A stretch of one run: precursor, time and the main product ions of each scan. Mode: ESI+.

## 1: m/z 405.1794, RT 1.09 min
# Major [over 40%]
199.0640, 245.0689, 217.0742, 181.0536
# Moderate [10 to 40%]
227.0581, 263.0771
# Minor [up to 10%]
341.1650, 235.0812, 200.0659, 246.0696

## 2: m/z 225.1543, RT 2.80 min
# Major [over 40%]
207.1486
# Moderate [10 to 40%]
96.0676, 179.1518, 109.0766
# Minor [up to 10%]
208.1487, 95.0600, 110.0815, 165.1359, 119.0839

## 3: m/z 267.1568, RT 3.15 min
# Major [over 40%]
159.0805, 249.1118, 187.0746, 204.0775, 131.0855, 129.0699
# Moderate [10 to 40%]
267.1576, 157.0648, 144.0567, 203.0706

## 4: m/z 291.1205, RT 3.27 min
# Major [over 40%]
160.9912, 178.9992, 197.0113
# Moderate [10 to 40%]
215.0211, 291.1208, 105.0333, 84.9583, 230.1533
# Minor [up to 10%]
161.9933, 248.1648

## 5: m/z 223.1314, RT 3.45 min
# Major [over 40%]
223.1310
# Moderate [10 to 40%]
123.0802
# Minor [up to 10%]
167.0357, 133.0996, 81.0695, 135.0788, 160.9918, 109.0668, 121.1013, 95.0846

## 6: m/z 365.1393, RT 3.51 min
# Major [over 40%]
365.1396, 236.1397, 218.1307
# Moderate [10 to 40%]
349.2061, 307.1534, 251.1280, 363.2095, 330.1566, 233.0802, 211.0948

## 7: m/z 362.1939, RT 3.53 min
# Major [over 40%]
362.1960
# Moderate [10 to 40%]
359.6886, 233.0779, 277.0974, 163.0773
# Minor [up to 10%]
249.0926, 360.1804, 91.0576, 127.0394

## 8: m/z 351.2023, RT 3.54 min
# Major [over 40%]
89.0609, 349.1641, 349.1969, 227.0598, 335.1831
# Moderate [10 to 40%]
235.0934, 333.1295, 95.0470, 333.1666, 121.0628

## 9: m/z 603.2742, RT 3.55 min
# Major [over 40%]
415.1670, 245.0714
# Moderate [10 to 40%]
227.0605, 263.0824, 416.1706
# Minor [up to 10%]
228.0644, 246.0749, 417.1714, 264.0864, 209.0497

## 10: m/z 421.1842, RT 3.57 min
# Major [over 40%]
233.0774
# Moderate [10 to 40%]
167.0712, 383.1670, 337.1650, 251.0891
# Minor [up to 10%]
234.0806, 355.1706, 384.1696, 215.0692, 339.1749

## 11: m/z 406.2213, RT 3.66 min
# Major [over 40%]
406.2214
# Moderate [10 to 40%]
233.0752
# Minor [up to 10%]
149.0569, 277.1027, 167.0757, 205.0506, 164.0757, 403.2149

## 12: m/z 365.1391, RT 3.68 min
# Major [over 40%]
365.1388
# Moderate [10 to 40%]
105.0350, 363.1826, 243.1056, 349.2086, 185.0538, 233.0811, 309.1674, 347.2391

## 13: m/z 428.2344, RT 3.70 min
# Major [over 40%]
428.2338
# Minor [up to 10%]
425.2305, 232.0707, 425.7281, 133.0873, 426.2271, 189.0462, 233.0744, 277.0947, 89.0609

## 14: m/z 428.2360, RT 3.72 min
# Major [over 40%]
428.2362, 232.0733
# Moderate [10 to 40%]
233.0794, 217.0494
# Minor [up to 10%]
383.1794, 105.0317, 425.7244, 230.0726

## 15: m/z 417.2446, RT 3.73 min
# Major [over 40%]
233.0804
# Moderate [10 to 40%]
149.0603, 234.0834
# Minor [up to 10%]
205.1335, 105.0334, 235.0861

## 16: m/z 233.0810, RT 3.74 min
# Major [over 40%]
233.0809, 160.9928, 105.0345, 161.9971, 179.0032
# Moderate [10 to 40%]
164.9856, 180.0069, 106.0383, 149.0586, 197.0106

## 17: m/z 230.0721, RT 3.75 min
# Major [over 40%]
160.9924, 105.0343, 179.0032
# Moderate [10 to 40%]
197.0140, 149.0611, 147.9841, 215.0246, 145.0188
# Minor [up to 10%]
77.0394, 165.9951

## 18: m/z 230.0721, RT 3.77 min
# Major [over 40%]
160.9927, 179.0029, 105.0344, 197.0145
# Moderate [10 to 40%]
149.0606, 147.9844, 215.0241, 77.0392, 145.0184
# Minor [up to 10%]
161.9950

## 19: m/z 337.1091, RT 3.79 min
# Major [over 40%]
160.9925, 179.0028, 105.0343
# Moderate [10 to 40%]
267.0555, 337.1092, 230.0708, 318.2103, 249.0456, 197.0138, 145.0176

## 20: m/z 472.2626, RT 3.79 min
# Major [over 40%]
472.2618
# Moderate [10 to 40%]
263.1274
# Minor [up to 10%]
233.0800, 261.1122, 469.7557, 469.2497, 265.1458, 264.1317, 470.2526, 133.0871

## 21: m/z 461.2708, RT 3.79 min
# Major [over 40%]
133.0864, 249.1495, 233.0809, 89.0606, 177.1134
# Moderate [10 to 40%]
253.1451, 250.1511, 221.1382, 234.0826, 251.1242

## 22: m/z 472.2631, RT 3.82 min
# Major [over 40%]
472.2624, 233.0797
# Moderate [10 to 40%]
261.1122, 263.1291, 265.1435
# Minor [up to 10%]
267.1239, 469.2814, 301.1006, 470.2895, 264.1324

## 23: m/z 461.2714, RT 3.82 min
# Major [over 40%]
251.1646, 233.0824
# Moderate [10 to 40%]
249.1468, 252.1693, 263.1303, 261.1089, 253.1438, 289.1053
# Minor [up to 10%]
267.1260, 250.1543

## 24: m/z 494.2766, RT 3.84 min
# Major [over 40%]
494.2759
# Minor [up to 10%]
283.1553, 491.2704, 89.0612, 281.1730, 251.1666, 233.0781, 491.7744, 160.9928, 245.0728

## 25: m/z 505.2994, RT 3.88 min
# Major [over 40%]
133.0876, 89.0606, 177.1148
# Moderate [10 to 40%]
144.0782, 295.1543, 277.1079, 233.0838, 221.1398, 281.1772, 166.0912

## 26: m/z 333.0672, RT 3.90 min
# Major [over 40%]
333.0676, 179.0022, 160.9924
# Moderate [10 to 40%]
155.0388, 197.0136, 173.0519, 149.0628, 191.0636, 181.0489, 105.0344

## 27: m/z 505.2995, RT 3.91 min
# Major [over 40%]
155.0397, 173.0503, 191.0607, 289.1360, 307.1462
# Moderate [10 to 40%]
271.1245, 209.0728, 161.0569, 233.0813, 295.1540

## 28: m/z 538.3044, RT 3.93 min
# Major [over 40%]
538.3036
# Minor [up to 10%]
477.2561, 277.1086, 478.2590, 535.7916, 535.2966, 149.0600, 536.2922, 233.0818, 278.1142

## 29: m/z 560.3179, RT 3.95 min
# Major [over 40%]
560.3176
# Minor [up to 10%]
557.3092, 557.8096, 277.1092, 337.1122, 144.0773, 233.0807, 133.0870, 351.1827

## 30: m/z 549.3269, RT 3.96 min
# Major [over 40%]
337.1099
# Moderate [10 to 40%]
133.0873, 338.1113, 144.0789, 233.0814, 177.1145, 89.0616
# Minor [up to 10%]
134.0905, 166.0910, 546.2899

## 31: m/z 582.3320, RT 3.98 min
# Major [over 40%]
582.3320
# Minor [up to 10%]
579.3259, 133.0868, 177.1143, 579.8298, 580.3327, 89.0598, 337.1083

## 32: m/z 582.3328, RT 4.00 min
# Major [over 40%]
582.3322
# Minor [up to 10%]
237.1128, 365.1414, 133.0863, 365.1952, 367.2161, 337.1117, 89.0609, 177.1158, 366.1446

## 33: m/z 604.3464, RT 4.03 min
# Major [over 40%]
604.3457
# Minor [up to 10%]
133.0892, 177.1133, 89.0596, 601.3359, 102.0681, 601.8414, 217.0841, 421.1698, 457.1947

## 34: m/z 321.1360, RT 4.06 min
# Major [over 40%]
321.1356
# Minor [up to 10%]
319.1556, 305.1807, 145.1065, 160.9924, 208.1364

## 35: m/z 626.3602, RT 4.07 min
# Major [over 40%]
623.0430, 626.3597
# Moderate [10 to 40%]
624.0463
# Minor [up to 10%]
541.0186, 133.0890, 622.0371, 542.0198, 559.0335, 478.9984, 89.0607

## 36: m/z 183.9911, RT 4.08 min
# Major [over 40%]
165.9799
# Moderate [10 to 40%]
122.0074, 108.0040, 166.9852
# Minor [up to 10%]
138.9692, 130.0411, 167.9778, 123.0108, 109.0080, 133.0000

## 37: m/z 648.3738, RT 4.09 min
# Major [over 40%]
648.3726
# Moderate [10 to 40%]
337.1110
# Minor [up to 10%]
233.0813, 338.1165, 349.2071, 233.1546, 133.0880, 89.0619, 645.3651, 335.1973

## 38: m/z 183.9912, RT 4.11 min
# Major [over 40%]
165.9801
# Moderate [10 to 40%]
122.0077, 108.0041, 166.9847
# Minor [up to 10%]
138.9684, 130.0421, 167.9765, 102.0349, 123.0121, 133.0002

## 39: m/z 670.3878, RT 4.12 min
# Major [over 40%]
670.3861
# Minor [up to 10%]
667.3721, 667.8726, 349.1748, 249.1503, 188.1068, 167.0896, 181.0520, 153.0950

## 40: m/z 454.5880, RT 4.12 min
# Major [over 40%]
452.2761, 249.1512, 435.2776, 452.9115, 452.2504, 233.0798, 451.2788
# Moderate [10 to 40%]
227.0649, 124.0835, 434.2674

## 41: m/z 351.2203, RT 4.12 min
# Major [over 40%]
351.2205, 349.2042
# Moderate [10 to 40%]
349.1684
# Minor [up to 10%]
207.1022, 333.2120, 307.1949, 105.0322, 207.1426, 236.1319

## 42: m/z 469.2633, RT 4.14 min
# Major [over 40%]
469.2678, 467.2628
# Moderate [10 to 40%]
233.0753, 449.2748, 207.1520, 227.0974, 249.1165, 249.1470, 245.0753, 261.1111

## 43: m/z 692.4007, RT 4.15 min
# Major [over 40%]
692.3985
# Moderate [10 to 40%]
133.0861
# Minor [up to 10%]
177.1156, 124.0818, 391.2181, 89.0603, 689.2946, 337.1178, 349.1740, 690.3761

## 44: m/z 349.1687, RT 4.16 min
# Major [over 40%]
349.1681
# Moderate [10 to 40%]
265.0784, 153.0900, 305.1804, 105.0336, 347.1904, 333.2069, 149.0597, 123.0821, 197.0507

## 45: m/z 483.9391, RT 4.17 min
# Major [over 40%]
483.9387, 481.9352
# Moderate [10 to 40%]
482.2722, 481.2890, 160.9945, 233.0806, 481.2478
# Minor [up to 10%]
207.0537, 281.1099, 365.1825

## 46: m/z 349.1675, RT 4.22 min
# Major [over 40%]
349.1677
# Moderate [10 to 40%]
333.2098
# Minor [up to 10%]
347.1883, 334.2425, 261.1161, 347.1512, 229.0887, 107.0882, 235.0984, 124.0834

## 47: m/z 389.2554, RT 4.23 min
# Major [over 40%]
217.0837
# Moderate [10 to 40%]
389.2556, 218.0871
# Minor [up to 10%]
387.2410, 235.0970, 155.1098, 173.0941, 333.1756

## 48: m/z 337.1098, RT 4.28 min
# Major [over 40%]
335.1875
# Moderate [10 to 40%]
337.1082
# Minor [up to 10%]
320.2220

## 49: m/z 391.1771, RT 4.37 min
# Major [over 40%]
391.1771
# Moderate [10 to 40%]
389.2003, 157.0888, 83.0864, 171.1023, 227.1281
# Minor [up to 10%]
111.0824, 389.2516, 267.1396, 125.0964

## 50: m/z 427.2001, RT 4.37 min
# Major [over 40%]
425.2219
# Moderate [10 to 40%]
209.0805
# Minor [up to 10%]
231.0549, 273.1077, 425.3037, 255.0928, 215.0249, 195.0376, 227.0601, 259.0900

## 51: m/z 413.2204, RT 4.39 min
# Major [over 40%]
413.2208
# Moderate [10 to 40%]
351.1444, 291.1259
# Minor [up to 10%]
411.1732, 149.0981, 352.1469, 131.0867, 411.2409, 95.0478, 105.0700

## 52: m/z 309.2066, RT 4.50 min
# Major [over 40%]
309.2068, 307.1911
# Moderate [10 to 40%]
105.0331
# Minor [up to 10%]
179.0031, 160.9909, 105.0723, 163.0746, 119.0850, 79.0560, 197.0165

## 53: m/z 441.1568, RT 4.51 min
# Major [over 40%]
267.1241, 261.1126, 197.0831, 245.1427, 253.1065
# Moderate [10 to 40%]
211.0938, 105.0338, 157.0865, 439.2505, 231.1250

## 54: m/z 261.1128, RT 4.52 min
# Major [over 40%]
261.1129
# Moderate [10 to 40%]
160.9933, 179.0036, 105.0346
# Minor [up to 10%]
197.0144, 161.9962, 180.0083, 164.9867, 198.0169, 163.0002

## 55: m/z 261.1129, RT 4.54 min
# Major [over 40%]
261.1127
# Moderate [10 to 40%]
160.9921, 179.0037, 105.0343
# Minor [up to 10%]
197.0143, 161.9973, 180.0057, 164.9876, 198.0183, 117.0015

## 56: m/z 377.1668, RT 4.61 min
# Major [over 40%]
258.1039, 160.9926, 179.0033, 277.0777, 295.0890, 197.0147
# Moderate [10 to 40%]
197.0849, 105.0344, 215.0249, 173.0502

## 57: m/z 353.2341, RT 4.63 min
# Major [over 40%]
353.2336
# Moderate [10 to 40%]
351.2142
# Minor [up to 10%]
351.1814, 333.1808, 160.9945, 179.0033, 335.2217, 195.1010, 137.0957, 251.0986

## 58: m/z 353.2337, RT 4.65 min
# Major [over 40%]
353.2336
# Moderate [10 to 40%]
351.2171
# Minor [up to 10%]
179.0037, 221.1203, 197.0149, 211.0648, 105.0330, 145.1022, 160.9953

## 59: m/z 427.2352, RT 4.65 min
# Major [over 40%]
427.2340
# Moderate [10 to 40%]
425.2553, 425.2222
# Minor [up to 10%]
211.0976, 425.1190, 369.1938, 245.0509, 424.2816, 285.0797, 178.0911

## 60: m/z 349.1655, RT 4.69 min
# Major [over 40%]
349.1649
# Moderate [10 to 40%]
347.1826
# Minor [up to 10%]
181.0514, 137.0242, 149.0580, 347.1472, 105.0343, 81.0706, 121.1017, 267.1194

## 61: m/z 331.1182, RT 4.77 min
# Major [over 40%]
331.1172
# Moderate [10 to 40%]
249.1879
# Minor [up to 10%]
93.0711, 149.0595, 147.1159, 105.0345, 121.0636, 105.0710, 91.0554, 95.0852

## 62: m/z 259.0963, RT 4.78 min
# Major [over 40%]
259.0955
# Minor [up to 10%]
105.0319, 171.0385, 117.0719, 205.0574, 160.0704, 160.9895

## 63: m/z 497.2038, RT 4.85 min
# Major [over 40%]
261.1127
# Moderate [10 to 40%]
497.2040, 437.1832, 235.1351, 377.1595, 175.1119, 378.1628, 133.1017, 262.1158, 464.2865

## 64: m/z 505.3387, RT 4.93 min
# Major [over 40%]
505.3384
# Moderate [10 to 40%]
503.2999
# Minor [up to 10%]
267.0911, 293.1700, 199.0642, 163.0764, 261.1110, 250.1841, 297.1374, 93.0730

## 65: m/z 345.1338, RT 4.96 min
# Major [over 40%]
345.1324
# Moderate [10 to 40%]
105.0323, 149.0607, 179.0698, 163.0764, 135.0457
# Minor [up to 10%]
139.1147, 255.1281, 160.9883, 180.0748

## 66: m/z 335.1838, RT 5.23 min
# Major [over 40%]
335.1841
# Moderate [10 to 40%]
333.2002
# Minor [up to 10%]
333.1303, 333.1651, 179.0006, 209.0814, 320.0794, 224.1985

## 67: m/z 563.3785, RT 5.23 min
# Major [over 40%]
563.3785
# Minor [up to 10%]
561.3383, 227.1269, 447.2711, 337.1074, 363.2104, 351.2182, 415.2407, 233.0777, 385.3077

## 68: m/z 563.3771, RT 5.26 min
# Major [over 40%]
563.3758
# Moderate [10 to 40%]
561.3465
# Minor [up to 10%]
261.1101, 447.2709, 561.2926, 560.3286, 337.1051, 545.3109, 321.1699, 251.1264

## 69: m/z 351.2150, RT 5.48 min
# Major [over 40%]
351.2141
# Moderate [10 to 40%]
291.1930, 349.1963
# Minor [up to 10%]
335.1909, 317.1788, 95.0836

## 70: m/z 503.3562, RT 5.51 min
# Major [over 40%]
503.3543
# Moderate [10 to 40%]
501.3407, 261.1095
# Minor [up to 10%]
267.1562, 500.3127, 121.0975, 233.0793, 359.2166, 273.1482, 159.1173

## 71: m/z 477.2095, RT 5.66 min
# Major [over 40%]
477.2096, 163.0747
# Moderate [10 to 40%]
475.2079, 415.1870, 355.1700, 257.1013, 361.1288, 149.0231, 161.0363, 105.0323

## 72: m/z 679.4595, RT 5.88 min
# Major [over 40%]
679.4597
# Moderate [10 to 40%]
677.3901
# Minor [up to 10%]
365.1362, 677.8914, 677.4407, 337.1012, 415.2852, 363.1264, 365.2292, 381.1321

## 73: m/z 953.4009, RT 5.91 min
# Major [over 40%]
953.3964
# Moderate [10 to 40%]
893.3762, 337.1032
# Minor [up to 10%]
833.3633, 894.3763, 637.2672, 834.3609, 773.3463, 391.2257, 331.2048

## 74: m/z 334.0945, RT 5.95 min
# Major [over 40%]
149.0587, 105.0327, 160.9901
# Moderate [10 to 40%]
179.0004, 197.0107
# Minor [up to 10%]
150.0624, 215.0210, 106.0361, 249.0411, 267.0525

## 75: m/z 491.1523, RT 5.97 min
# Major [over 40%]
334.0944, 149.0585, 105.0326, 475.1045
# Moderate [10 to 40%]
371.0787, 160.9897, 476.1088, 179.0002, 267.0524, 249.0424

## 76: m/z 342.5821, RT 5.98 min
# Major [over 40%]
105.0325, 149.0588
# Moderate [10 to 40%]
160.9895, 163.0739
# Minor [up to 10%]
179.0013, 265.0135, 106.0376, 238.9997, 340.2530, 220.9874

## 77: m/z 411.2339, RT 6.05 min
# Major [over 40%]
411.2341
# Moderate [10 to 40%]
133.0638
# Minor [up to 10%]
149.0581, 211.0939, 245.0704

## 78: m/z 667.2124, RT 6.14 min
# Major [over 40%]
337.1025
# Moderate [10 to 40%]
338.1068, 664.4073
# Minor [up to 10%]
353.0956, 355.2191, 665.4162, 233.0758, 353.0742, 351.1758, 664.3397

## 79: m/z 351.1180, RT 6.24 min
# Major [over 40%]
351.1182
# Minor [up to 10%]
258.9896, 293.1689, 149.0559, 171.0110

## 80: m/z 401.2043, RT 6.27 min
# Major [over 40%]
401.2044, 345.1422
# Minor [up to 10%]
289.0820, 271.0699, 346.1472, 149.0589, 399.3022, 160.9910, 312.1906

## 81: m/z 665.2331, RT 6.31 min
# Major [over 40%]
351.1194, 663.4282, 337.1024
# Moderate [10 to 40%]
357.1438, 338.1075, 352.1222
# Minor [up to 10%]
358.1454, 665.2422, 662.3674, 387.1494

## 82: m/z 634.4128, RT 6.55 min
# Major [over 40%]
154.0856, 365.1325, 632.3681, 337.0995, 632.8719
# Moderate [10 to 40%]
631.3829, 366.1376, 371.1600, 443.2629, 142.0865

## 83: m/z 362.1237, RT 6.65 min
# Major [over 40%]
105.0318, 163.0733
# Moderate [10 to 40%]
160.9892, 178.9993, 197.0097, 243.0962
# Minor [up to 10%]
106.0354, 215.0213, 164.0763, 161.9930

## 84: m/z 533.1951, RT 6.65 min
# Major [over 40%]
163.0734, 105.0320, 503.1329, 362.1232
# Moderate [10 to 40%]
381.0976, 399.1078, 504.1371, 301.1053, 160.9890, 521.1434

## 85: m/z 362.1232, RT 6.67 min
# Major [over 40%]
105.0320, 163.0730
# Moderate [10 to 40%]
160.9888, 178.9992, 197.0092, 243.0962
# Minor [up to 10%]
106.0355, 215.0204, 164.0766, 77.0372

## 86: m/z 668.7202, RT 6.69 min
# Major [over 40%]
668.7169
# Minor [up to 10%]
667.0456, 666.7101, 133.0839, 371.1577, 177.1091, 365.1306, 247.2015, 89.0584, 666.9094

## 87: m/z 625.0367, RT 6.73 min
# Major [over 40%]
622.0225
# Moderate [10 to 40%]
623.0240, 540.0002
# Minor [up to 10%]
477.9849, 622.6870, 558.0114, 475.9870, 623.3535, 455.9828, 393.9667

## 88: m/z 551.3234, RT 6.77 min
# Major [over 40%]
551.3209
# Moderate [10 to 40%]
549.3163, 549.6486
# Minor [up to 10%]
133.0852, 89.0591, 121.0642, 247.2056, 177.1109, 451.2319, 407.2048

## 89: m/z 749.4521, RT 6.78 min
# Major [over 40%]
749.4485
# Minor [up to 10%]
133.0854, 177.1115, 89.0593, 746.4395, 247.2057, 746.9428, 291.2318, 121.0643, 124.0799

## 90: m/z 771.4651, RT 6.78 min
# Major [over 40%]
771.4619
# Minor [up to 10%]
133.0854, 768.4512, 768.9548, 89.0594, 247.2048, 177.1120, 291.2315, 769.4556, 121.0641

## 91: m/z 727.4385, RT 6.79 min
# Major [over 40%]
727.4351
# Minor [up to 10%]
133.0854, 177.1117, 247.2050, 89.0592, 724.4268, 291.2310, 724.9279, 121.0640, 102.0670

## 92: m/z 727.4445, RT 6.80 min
# Major [over 40%]
727.4427
# Minor [up to 10%]
133.0869, 89.0605, 724.4340, 724.9363, 247.2081, 177.1132, 291.2341, 121.0649, 725.4391

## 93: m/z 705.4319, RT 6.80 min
# Major [over 40%]
705.4290
# Minor [up to 10%]
133.0867, 702.4205, 89.0606, 247.2075, 702.9226, 177.1133, 121.0650, 291.2342, 124.0816

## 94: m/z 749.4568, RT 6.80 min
# Major [over 40%]
749.4559
# Minor [up to 10%]
133.0865, 746.4453, 746.9513, 89.0603, 247.2072, 291.2343, 177.1139, 747.4506, 121.0659

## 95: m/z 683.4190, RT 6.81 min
# Major [over 40%]
683.4160
# Minor [up to 10%]
133.0868, 680.4066, 89.0604, 680.9073, 247.2080, 177.1128, 121.0653, 291.2337, 124.0814

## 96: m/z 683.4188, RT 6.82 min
# Major [over 40%]
683.4175
# Minor [up to 10%]
133.0869, 680.4092, 680.9108, 89.0605, 247.2085, 121.0656, 177.1146, 681.4135, 291.2345

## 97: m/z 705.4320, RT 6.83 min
# Major [over 40%]
705.4309
# Minor [up to 10%]
365.1405, 133.0869, 702.4213, 702.9216, 89.0601, 703.4284, 177.1143, 247.2077, 291.2358

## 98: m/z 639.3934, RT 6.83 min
# Major [over 40%]
639.3907
# Minor [up to 10%]
636.3823, 133.0870, 636.8848, 89.0603, 121.0655, 247.2078, 637.3845, 177.1135, 291.2353

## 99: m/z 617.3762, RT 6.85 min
# Major [over 40%]
617.3751
# Minor [up to 10%]
614.3672, 540.0119, 614.8669, 133.0863, 89.0597, 121.0653, 615.3692, 247.2072, 177.1130

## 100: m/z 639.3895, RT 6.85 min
# Major [over 40%]
639.3882
# Minor [up to 10%]
636.3800, 133.0867, 636.8782, 89.0601, 121.0654, 637.3801, 247.2078, 177.1148, 365.1395

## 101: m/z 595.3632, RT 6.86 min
# Major [over 40%]
595.3617
# Minor [up to 10%]
592.3525, 592.8533, 133.0867, 89.0602, 121.0653, 593.3567, 247.2076, 552.3067

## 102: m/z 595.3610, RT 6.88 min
# Major [over 40%]
595.3597
# Minor [up to 10%]
592.3491, 133.0859, 89.0601, 592.8554, 121.0651, 177.1136, 247.2066, 593.3571, 147.0824

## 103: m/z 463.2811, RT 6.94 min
# Major [over 40%]
463.2832, 433.1966, 397.1739, 379.1647
# Moderate [10 to 40%]
415.1896, 451.2108, 434.2000
# Minor [up to 10%]
416.1835, 380.1683, 121.0658

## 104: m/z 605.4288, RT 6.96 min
# Major [over 40%]
605.4290

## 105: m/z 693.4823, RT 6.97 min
# Major [over 40%]
693.4815
# Moderate [10 to 40%]
690.4223, 690.9230, 691.4255
# Minor [up to 10%]
691.9256, 379.1532, 337.1051, 133.0860, 661.3991, 341.2654

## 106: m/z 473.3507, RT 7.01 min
# Major [over 40%]
473.3503
# Minor [up to 10%]
89.0605

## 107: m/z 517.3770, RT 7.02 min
# Major [over 40%]
517.3773
# Minor [up to 10%]
89.0607, 133.0875

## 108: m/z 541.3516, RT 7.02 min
# Major [over 40%]
541.3510
# Minor [up to 10%]
538.3431, 133.0871, 539.3516, 89.0595, 538.8455, 177.1144

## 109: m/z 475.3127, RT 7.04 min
# Major [over 40%]
473.3508, 475.3122
# Minor [up to 10%]
472.3050, 472.8058

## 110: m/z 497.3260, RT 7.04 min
# Major [over 40%]
497.3252
# Minor [up to 10%]
494.3159, 494.8189, 89.0595, 495.3240, 133.0870, 415.1890, 177.1129

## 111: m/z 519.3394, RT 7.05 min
# Major [over 40%]
519.3386, 517.3776
# Minor [up to 10%]
516.3309, 516.8319, 133.0867

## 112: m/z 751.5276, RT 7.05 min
# Major [over 40%]
751.5278
# Minor [up to 10%]
749.5134

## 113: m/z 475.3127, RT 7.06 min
# Major [over 40%]
475.3117, 473.3513
# Minor [up to 10%]
472.3028, 472.8042, 89.0608, 133.0874

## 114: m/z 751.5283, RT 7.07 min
# Major [over 40%]
751.5285

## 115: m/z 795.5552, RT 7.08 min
# Major [over 40%]
795.5557

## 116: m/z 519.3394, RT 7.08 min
# Major [over 40%]
519.3387
# Moderate [10 to 40%]
517.3784
# Minor [up to 10%]
516.3299, 516.8351, 133.0884, 89.0609, 177.1128

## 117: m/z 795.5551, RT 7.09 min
# Major [over 40%]
795.5552

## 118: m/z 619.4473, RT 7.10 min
# Major [over 40%]
619.4474
# Minor [up to 10%]
540.0133, 477.9953, 558.0241, 476.0013, 455.9928, 393.9773, 617.4338

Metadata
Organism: Homo sapiens
Acquired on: maXis
Preparation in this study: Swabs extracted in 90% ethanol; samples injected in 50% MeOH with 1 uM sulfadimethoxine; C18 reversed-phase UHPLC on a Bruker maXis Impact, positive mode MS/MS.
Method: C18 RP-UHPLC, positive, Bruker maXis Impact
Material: rectal swab
Clinical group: pregnant
Treatment: after probiotic supplement
Project: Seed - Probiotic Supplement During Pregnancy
